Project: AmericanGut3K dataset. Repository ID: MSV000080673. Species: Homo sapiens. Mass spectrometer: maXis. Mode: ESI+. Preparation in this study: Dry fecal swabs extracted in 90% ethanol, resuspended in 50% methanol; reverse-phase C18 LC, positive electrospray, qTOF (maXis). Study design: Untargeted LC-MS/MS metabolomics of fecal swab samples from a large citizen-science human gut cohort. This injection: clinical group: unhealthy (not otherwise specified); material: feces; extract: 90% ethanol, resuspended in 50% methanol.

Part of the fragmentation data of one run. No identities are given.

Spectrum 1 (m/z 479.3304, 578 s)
>70%: m/z 479.326
30-70%: m/z 98.983
10-30%: m/z 311.145
<10%: m/z 80.948 / 93.071 / 101.064 / 106.966 / 124.943 / 142.952 / 168.036 / 239.128 / 248.129 / 254.051 / 263.113 / 267.181 / 272.978 / 343.240 / 382.253 / 403.180 / 416.380 / 420.688 / 437.401 / 447.300 / 477.291 / 477.433

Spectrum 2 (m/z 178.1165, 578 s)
>70%: m/z 178.120
<10%: m/z 91.974 / 94.039 / 119.046 / 120.087 / 121.076 / 135.093 / 137.106 / 138.104

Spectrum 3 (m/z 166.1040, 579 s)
>70%: m/z 124.087
<10%: m/z 80.946 / 124.050 / 125.082 / 125.106 / 148.086

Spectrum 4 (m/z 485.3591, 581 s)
>70%: m/z 485.362
10-30%: m/z 104.992 / 119.008 / 148.047 / 194.119 / 198.017 / 443.406 / 483.370
<10%: m/z 147.016 / 150.053 / 197.083 / 201.126 / 233.024 / 254.047 / 265.174 / 287.234 / 409.263 / 419.229 / 425.338 / 439.814 / 482.217 / 482.376 / 483.284 / 483.450

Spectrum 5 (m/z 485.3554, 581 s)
>70%: m/z 485.357
<10%: m/z 80.948 / 81.069 / 90.975 / 104.991 / 109.107 / 119.006 / 132.984 / 134.023 / 148.937 / 184.891 / 190.904 / 223.096 / 226.959 / 227.208 / 255.052 / 288.143 / 307.094 / 316.108 / 318.096 / 320.154 / 356.888 / 390.423 / 412.328 / 418.968 / 442.035 / 482.401 / 483.353

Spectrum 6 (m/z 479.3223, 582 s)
>70%: m/z 479.323
10-30%: m/z 98.984
<10%: m/z 90.977 / 122.010 / 124.938 / 140.067 / 142.943 / 161.133 / 212.239 / 234.030 / 243.935 / 267.173 / 283.141 / 311.134 / 314.053 / 351.171 / 361.155 / 413.042 / 433.268 / 436.363 / 444.312 / 465.372 / 471.995 / 477.239 / 477.285

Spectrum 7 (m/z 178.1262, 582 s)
>70%: m/z 119.051
30-70%: m/z 80.948
10-30%: m/z 91.053 / 124.047 / 135.073 / 138.091

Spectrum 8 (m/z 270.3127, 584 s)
>70%: m/z 132.993 / 224.122 / 230.140 / 231.150
30-70%: m/z 135.002 / 184.891 / 211.039 / 211.105 / 212.165 / 213.108 / 231.125

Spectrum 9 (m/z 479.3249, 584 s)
>70%: m/z 479.323
10-30%: m/z 98.983 / 124.938
<10%: m/z 140.068 / 143.080 / 194.997 / 267.182 / 286.821 / 288.931 / 311.136 / 338.003 / 344.113 / 366.936 / 419.244 / 421.137 / 434.893 / 435.368 / 437.010 / 460.991

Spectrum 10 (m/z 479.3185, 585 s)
>70%: m/z 479.325
<10%: m/z 82.943 / 98.983 / 107.086 / 140.069 / 142.953 / 149.060 / 168.038 / 169.033 / 193.989 / 217.108 / 218.082 / 243.950 / 247.169 / 298.011 / 305.960 / 311.136 / 313.016 / 335.162 / 348.980 / 358.298 / 359.194 / 410.323 / 463.699 / 476.296 / 477.215 / 477.319 / 477.362

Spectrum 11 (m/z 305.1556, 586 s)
>70%: m/z 305.160
10-30%: m/z 91.056 / 212.241 / 303.144
<10%: m/z 83.055 / 168.041 / 170.018 / 174.052 / 190.019 / 203.164 / 213.930 / 242.292 / 247.114 / 247.237 / 260.106 / 262.126 / 303.304

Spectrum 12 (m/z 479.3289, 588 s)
>70%: m/z 479.324
10-30%: m/z 98.985
<10%: m/z 90.978 / 116.992 / 124.938 / 142.892 / 181.085 / 184.068 / 206.900 / 212.004 / 254.054 / 267.170 / 267.191 / 289.290 / 308.976 / 311.115 / 311.139 / 313.169 / 343.219 / 344.124 / 353.799 / 392.468 / 421.791 / 422.187 / 433.372 / 435.358 / 476.430 / 477.243

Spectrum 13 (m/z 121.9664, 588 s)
>70%: m/z 80.051 / 95.063 / 121.965
30-70%: m/z 120.081

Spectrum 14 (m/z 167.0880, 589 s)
>70%: m/z 124.087
10-30%: m/z 125.070 / 125.088
<10%: m/z 84.054 / 85.041 / 86.061 / 107.057 / 148.087 / 149.030 / 150.065 / 151.116 / 161.169 / 165.116

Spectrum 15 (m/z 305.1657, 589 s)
>70%: m/z 91.055 / 303.138
30-70%: m/z 170.033 / 190.018 / 212.211
10-30%: m/z 92.055 / 113.061 / 136.118 / 152.002 / 155.966 / 168.034 / 211.055 / 253.215 / 258.009 / 289.126

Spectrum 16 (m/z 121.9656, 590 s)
>70%: m/z 121.967
10-30%: m/z 79.045 / 83.059 / 95.059

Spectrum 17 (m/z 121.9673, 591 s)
>70%: m/z 121.967
10-30%: m/z 80.052

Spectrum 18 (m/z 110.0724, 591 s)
>70%: m/z 110.072
<10%: m/z 97.009

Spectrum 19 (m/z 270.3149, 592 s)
>70%: m/z 270.318
10-30%: m/z 230.137
<10%: m/z 99.123 / 135.005 / 149.077 / 158.968 / 161.084 / 169.081 / 185.103 / 190.098 / 213.114 / 226.259 / 231.091 / 268.260

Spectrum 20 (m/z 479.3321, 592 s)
>70%: m/z 479.325
10-30%: m/z 124.936
<10%: m/z 80.947 / 98.983 / 132.987 / 169.024 / 170.031 / 181.085 / 190.892 / 198.960 / 226.952 / 227.977 / 236.996 / 267.179 / 277.104 / 283.184 / 303.052 / 311.134 / 312.145 / 314.085 / 351.115 / 396.346 / 418.997 / 419.270 / 430.805 / 447.117 / 476.423 / 477.309

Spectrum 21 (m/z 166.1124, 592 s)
>70%: m/z 124.086
<10%: m/z 84.041 / 97.076 / 123.092 / 124.054 / 125.069 / 125.090 / 126.080 / 139.087

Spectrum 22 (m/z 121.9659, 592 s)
>70%: m/z 121.965
10-30%: m/z 108.945

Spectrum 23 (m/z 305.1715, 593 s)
>70%: m/z 168.036 / 303.137
30-70%: m/z 80.952 / 91.054 / 170.030 / 190.015 / 212.237
10-30%: m/z 113.061 / 134.967 / 150.994 / 166.015 / 171.994 / 199.099 / 213.237 / 221.071 / 234.786 / 250.130 / 258.001 / 303.096

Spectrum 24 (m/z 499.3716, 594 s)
>70%: m/z 499.370
10-30%: m/z 101.075 / 133.027 / 170.031 / 184.888 / 187.058 / 226.955 / 457.338 / 497.236 / 497.500
<10%: m/z 87.043 / 106.964 / 132.976 / 135.030 / 162.905 / 162.998 / 256.262 / 264.957 / 319.130 / 365.015 / 370.886 / 403.239 / 411.336 / 412.335 / 438.198 / 459.373 / 495.920 / 496.586

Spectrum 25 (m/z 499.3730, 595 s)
>70%: m/z 499.371
30-70%: m/z 133.024
10-30%: m/z 226.951 / 496.826 / 497.240
<10%: m/z 103.985 / 134.025 / 190.019 / 231.948 / 272.979 / 284.817 / 303.883 / 317.191 / 321.865 / 344.108 / 357.204 / 363.021 / 410.990 / 414.971 / 430.911 / 431.093 / 431.242 / 436.324 / 436.362 / 495.750 / 496.276 / 496.568 / 497.352

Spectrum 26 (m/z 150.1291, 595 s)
>70%: m/z 92.052 / 93.073 / 110.085 / 133.072
30-70%: m/z 82.944

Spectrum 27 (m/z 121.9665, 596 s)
>70%: m/z 121.967
30-70%: m/z 96.082 / 105.070
10-30%: m/z 94.066

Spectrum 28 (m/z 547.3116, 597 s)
>70%: m/z 479.325
10-30%: m/z 90.977 / 311.125 / 480.335 / 545.370 / 547.316
<10%: m/z 87.042 / 104.008 / 115.087 / 170.024 / 193.092 / 211.039 / 233.026 / 283.259 / 284.012 / 308.971 / 357.166 / 375.042 / 382.006 / 392.854 / 410.983 / 481.328 / 482.862 / 497.322 / 511.291 / 545.409 / 545.486 / 545.582

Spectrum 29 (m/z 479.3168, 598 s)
>70%: m/z 98.985
30-70%: m/z 124.938 / 311.134
10-30%: m/z 111.080 / 116.996 / 175.035 / 180.078 / 208.982 / 267.140 / 267.170 / 282.353 / 308.966 / 313.106 / 357.270 / 365.180 / 372.973 / 378.736 / 414.982 / 425.265 / 436.362 / 438.131 / 476.320 / 476.416 / 477.427
<10%: m/z 420.186 / 459.320

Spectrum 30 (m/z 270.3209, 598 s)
>70%: m/z 270.317
<10%: m/z 113.135 / 134.982 / 148.087 / 189.112 / 199.105 / 230.138 / 231.120 / 232.929

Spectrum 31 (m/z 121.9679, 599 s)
>70%: m/z 121.967 / 122.098
10-30%: m/z 122.071

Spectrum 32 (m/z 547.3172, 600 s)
>70%: m/z 479.324
10-30%: m/z 80.948 / 124.939 / 226.953 / 480.335 / 545.369
<10%: m/z 104.007 / 168.041 / 172.099 / 213.074 / 220.954 / 233.034 / 245.082 / 252.876 / 261.222 / 271.131 / 309.013 / 318.999 / 333.326 / 377.123 / 410.214 / 454.129 / 471.474 / 477.119 / 503.331 / 544.348 / 544.392 / 545.493

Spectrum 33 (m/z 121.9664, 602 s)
>70%: m/z 121.968
10-30%: m/z 122.098

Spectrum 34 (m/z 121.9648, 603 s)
>70%: m/z 121.964
30-70%: m/z 79.054

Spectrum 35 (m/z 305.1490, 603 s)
>70%: m/z 91.055
30-70%: m/z 87.977 / 151.006 / 168.033 / 170.026 / 190.020 / 303.141
10-30%: m/z 113.058 / 135.008 / 155.965 / 174.104 / 189.063 / 191.012 / 212.237 / 213.233 / 215.002 / 245.122 / 258.004

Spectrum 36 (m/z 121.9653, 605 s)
>70%: m/z 121.966
30-70%: m/z 122.099
10-30%: m/z 121.075 / 121.101 / 122.076

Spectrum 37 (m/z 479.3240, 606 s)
>70%: m/z 479.326
10-30%: m/z 98.984 / 311.141
<10%: m/z 80.949 / 90.936 / 117.068 / 124.938 / 158.963 / 176.068 / 206.120 / 208.999 / 209.046 / 216.925 / 242.286 / 251.846 / 256.262 / 267.170 / 273.145 / 283.178 / 295.134 / 312.141 / 343.225 / 354.090 / 354.228 / 393.017 / 436.977 / 463.212 / 476.447

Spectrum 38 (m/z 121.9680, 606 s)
>70%: m/z 82.066

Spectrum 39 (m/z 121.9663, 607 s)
>70%: m/z 121.964
10-30%: m/z 100.020

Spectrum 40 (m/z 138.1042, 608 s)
>70%: m/z 138.103
<10%: m/z 97.076 / 109.078 / 110.860 / 119.061

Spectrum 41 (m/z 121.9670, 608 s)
>70%: m/z 121.963
10-30%: m/z 80.940

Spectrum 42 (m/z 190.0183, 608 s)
>70%: m/z 104.008
10-30%: m/z 87.979 / 147.016
<10%: m/z 87.019 / 125.075 / 130.014 / 148.090 / 149.931 / 163.090 / 167.940 / 172.092 / 188.113

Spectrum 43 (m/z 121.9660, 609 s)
>70%: m/z 121.966
10-30%: m/z 105.073

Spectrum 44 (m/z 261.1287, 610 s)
>70%: m/z 261.131
<10%: m/z 90.976 / 105.012 / 115.055 / 140.035 / 148.080 / 162.096 / 204.113

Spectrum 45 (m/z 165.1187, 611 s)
>70%: m/z 124.088 / 165.115
10-30%: m/z 148.088
<10%: m/z 83.062 / 84.045 / 123.062 / 125.079 / 125.108 / 147.097 / 148.068

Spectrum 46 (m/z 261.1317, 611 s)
>70%: m/z 261.133
<10%: m/z 91.979 / 111.139 / 125.032 / 144.986 / 158.139 / 163.112 / 178.082 / 221.157

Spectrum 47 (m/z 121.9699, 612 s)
>70%: m/z 121.965 / 122.095
10-30%: m/z 122.068
<10%: m/z 121.075

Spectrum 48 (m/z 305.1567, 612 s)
>70%: m/z 305.158
10-30%: m/z 155.961 / 168.040 / 212.237
<10%: m/z 78.976 / 87.978 / 147.015 / 169.036 / 170.031 / 190.022 / 190.907 / 213.050 / 223.134 / 226.132 / 237.038 / 258.006 / 260.923 / 266.115 / 303.104 / 303.139

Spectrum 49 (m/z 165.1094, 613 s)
>70%: m/z 124.087 / 165.112
10-30%: m/z 84.045 / 148.085
<10%: m/z 80.949 / 83.061 / 103.948 / 125.081 / 125.106 / 147.096 / 149.077 / 149.099

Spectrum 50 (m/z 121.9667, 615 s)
>70%: m/z 121.966
<10%: m/z 80.050 / 95.057

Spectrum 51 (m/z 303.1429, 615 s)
>70%: m/z 190.020
30-70%: m/z 91.054 / 104.011 / 168.039 / 212.236 / 301.123 / 301.164 / 303.139
10-30%: m/z 90.977 / 104.999 / 147.015 / 147.998 / 155.947 / 158.968 / 195.098 / 213.240 / 233.917 / 234.019 / 246.165 / 247.119 / 257.979 / 258.006 / 258.211 / 258.999
